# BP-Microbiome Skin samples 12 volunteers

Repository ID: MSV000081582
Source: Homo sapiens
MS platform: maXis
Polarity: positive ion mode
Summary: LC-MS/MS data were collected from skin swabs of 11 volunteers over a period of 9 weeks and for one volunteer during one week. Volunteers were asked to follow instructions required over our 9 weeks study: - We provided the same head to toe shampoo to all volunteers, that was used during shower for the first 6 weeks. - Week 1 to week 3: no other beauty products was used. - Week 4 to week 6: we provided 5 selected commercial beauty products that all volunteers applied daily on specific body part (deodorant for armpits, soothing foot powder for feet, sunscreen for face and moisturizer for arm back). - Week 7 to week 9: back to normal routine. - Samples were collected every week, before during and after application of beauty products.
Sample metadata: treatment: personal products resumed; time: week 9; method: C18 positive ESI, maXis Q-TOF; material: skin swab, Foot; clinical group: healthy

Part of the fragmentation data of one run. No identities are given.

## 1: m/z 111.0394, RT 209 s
[[74.9739, 28], [75.9462, 33], [87.0021, 32], [88.0211, 25], [96.0121, 48], [97.0306, 33], [99.0131, 100], [100.0299, 33], [108.9361, 30]]

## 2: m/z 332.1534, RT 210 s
[[97.0639, 19], [99.0402, 24], [106.0364, 25], [123.0847, 32], [124.1058, 23], [137.0616, 34], [143.0652, 35], [143.1228, 32], [149.0606, 100], [151.0740, 31], [161.0627, 19], [187.1135, 27], [195.0779, 44], [195.1046, 24], [196.0109, 29], [199.0731, 20], [199.1516, 25], [205.0694, 34], [206.0670, 30], [213.1090, 20], [221.1022, 33], [223.0722, 19], [224.0948, 22], [249.0827, 28], [253.0863, 20], [253.1168, 29], [257.1026, 30], [268.0836, 32], [286.1968, 21], [288.1405, 20], [295.2010, 20], [297.1692, 19], [313.1278, 27], [313.2440, 24], [315.1176, 22], [317.1969, 20]]

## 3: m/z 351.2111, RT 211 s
[[95.0630, 14], [99.0818, 21], [114.0661, 25], [125.0933, 21], [137.0989, 17], [153.1228, 21], [161.0906, 16], [163.0621, 24], [165.0506, 19], [181.0827, 22], [183.1995, 17], [198.1011, 18], [201.0245, 21], [231.1880, 30], [234.0958, 16], [238.0757, 18], [239.0736, 15], [247.1315, 22], [249.1738, 22], [259.1212, 14], [262.1605, 15], [265.1138, 17], [267.0562, 17], [288.9545, 19], [299.1740, 15], [305.1799, 17], [311.1998, 16], [317.2183, 23], [317.2466, 20], [329.1649, 15], [333.2023, 21], [334.2008, 19], [346.9710, 15], [349.1554, 23], [349.2038, 19], [351.2145, 100]]

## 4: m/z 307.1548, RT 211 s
[[101.0585, 80], [107.9756, 58], [123.0892, 80], [127.1068, 50], [135.0952, 55], [159.0609, 42], [160.1081, 88], [165.0915, 61], [173.0575, 77], [181.0480, 92], [198.0815, 80], [200.0983, 70], [204.1255, 8], [209.0139, 59], [223.1377, 87], [238.0808, 88], [256.0806, 14], [269.2046, 59], [286.0758, 100], [288.2048, 61], [289.1065, 70], [290.1452, 59], [291.1517, 80], [292.2008, 23], [305.1278, 92]]

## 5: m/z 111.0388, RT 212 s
[[76.0710, 44], [79.0188, 76], [82.0209, 100], [87.0005, 83], [96.0079, 96], [99.0149, 94], [100.0319, 73], [109.0337, 69]]

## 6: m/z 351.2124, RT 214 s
[[107.0871, 33], [140.0709, 42], [140.8696, 9], [144.0656, 35], [163.0519, 37], [167.0744, 30], [174.1261, 27], [181.0506, 43], [182.0309, 43], [184.0561, 39], [185.0580, 29], [189.1121, 33], [207.0327, 53], [209.1145, 43], [214.1521, 34], [216.0998, 19], [234.1141, 41], [240.1167, 37], [242.0674, 43], [257.1409, 41], [259.8993, 47], [264.1307, 30], [282.1353, 47], [297.1830, 22], [305.1937, 13], [310.2045, 22], [321.0999, 31], [333.1694, 17], [334.3098, 27], [335.2773, 22], [349.1256, 39], [351.2162, 100]]

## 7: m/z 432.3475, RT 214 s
[[110.0970, 52], [139.0587, 31], [141.0537, 31], [141.1056, 39], [151.0389, 41], [162.0811, 32], [179.0766, 41], [181.1174, 44], [182.0926, 42], [185.0472, 30], [208.0981, 34], [241.1250, 40], [248.1205, 39], [267.1601, 37], [282.3357, 50], [305.1763, 31], [313.0470, 37], [323.1514, 57], [331.0791, 36], [335.2263, 34], [354.1281, 31], [359.2265, 40], [360.2218, 37], [369.2345, 31], [386.1980, 34], [388.2323, 32], [389.1963, 47], [396.2083, 41], [397.2616, 34], [413.1835, 31], [414.1992, 32], [421.4026, 79], [428.7142, 40], [430.2014, 48], [430.3323, 47], [432.3441, 100]]

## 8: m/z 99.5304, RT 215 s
[[79.0215, 61], [80.9907, 40], [90.5287, 36], [96.5086, 26], [97.0268, 100], [99.5309, 67]]

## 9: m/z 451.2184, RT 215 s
[[109.0607, 75], [121.0991, 54], [140.0615, 59], [166.0661, 81], [173.0825, 88], [190.1387, 58], [197.0226, 54], [203.9921, 67], [215.0929, 52], [217.1109, 64], [218.1093, 74], [234.0624, 58], [245.0303, 59], [245.8213, 58], [251.1389, 52], [251.1673, 87], [255.2383, 59], [265.9724, 64], [298.3597, 54], [303.1033, 60], [337.1072, 53], [345.1553, 65], [349.1964, 52], [349.2409, 71], [367.0301, 58], [369.1812, 57], [381.2178, 72], [399.0984, 53], [399.1897, 77], [416.2280, 57], [433.2002, 100], [436.2715, 53], [441.1640, 53], [449.1851, 61], [449.2421, 84], [451.2238, 76]]

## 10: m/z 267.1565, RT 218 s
[[95.0843, 47], [149.0957, 50], [151.0952, 25], [161.1335, 32], [177.8577, 6], [187.1136, 50], [197.1036, 43], [208.1011, 31], [233.1570, 52], [249.1048, 67], [267.1556, 100]]

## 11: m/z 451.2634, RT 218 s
[[95.0882, 88], [133.0673, 61], [143.0011, 59], [144.8997, 70], [151.0952, 53], [171.0731, 63], [189.0903, 59], [203.1128, 73], [209.0801, 55], [215.0959, 63], [226.0812, 51], [240.0490, 57], [267.0563, 69], [267.1180, 57], [272.2466, 58], [291.1552, 65], [293.1225, 54], [319.1509, 73], [321.1392, 54], [331.1516, 65], [334.2082, 59], [394.1852, 64], [395.2199, 60], [409.2252, 78], [412.2468, 83], [413.2403, 59], [415.1904, 70], [415.3079, 73], [417.2380, 55], [419.1695, 72], [422.7996, 53], [423.6543, 96], [434.2352, 57], [435.2673, 52], [449.2174, 100], [449.3225, 52]]

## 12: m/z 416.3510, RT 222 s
[[110.1033, 15], [133.0466, 22], [140.0686, 17], [149.0569, 24], [155.1050, 20], [167.0757, 23], [167.1104, 17], [180.1050, 22], [183.1000, 25], [185.1365, 22], [203.1100, 16], [215.0696, 16], [217.0859, 18], [219.1734, 20], [221.1348, 17], [221.9959, 21], [235.1281, 16], [247.0915, 23], [255.0446, 17], [275.1967, 22], [276.0779, 19], [281.1680, 28], [284.0855, 20], [289.9150, 16], [311.2139, 16], [319.1580, 18], [335.1319, 19], [341.1524, 17], [350.1889, 20], [355.1091, 17], [361.1768, 25], [380.1938, 16], [385.3353, 15], [401.2224, 20], [414.2755, 16], [416.3500, 100]]
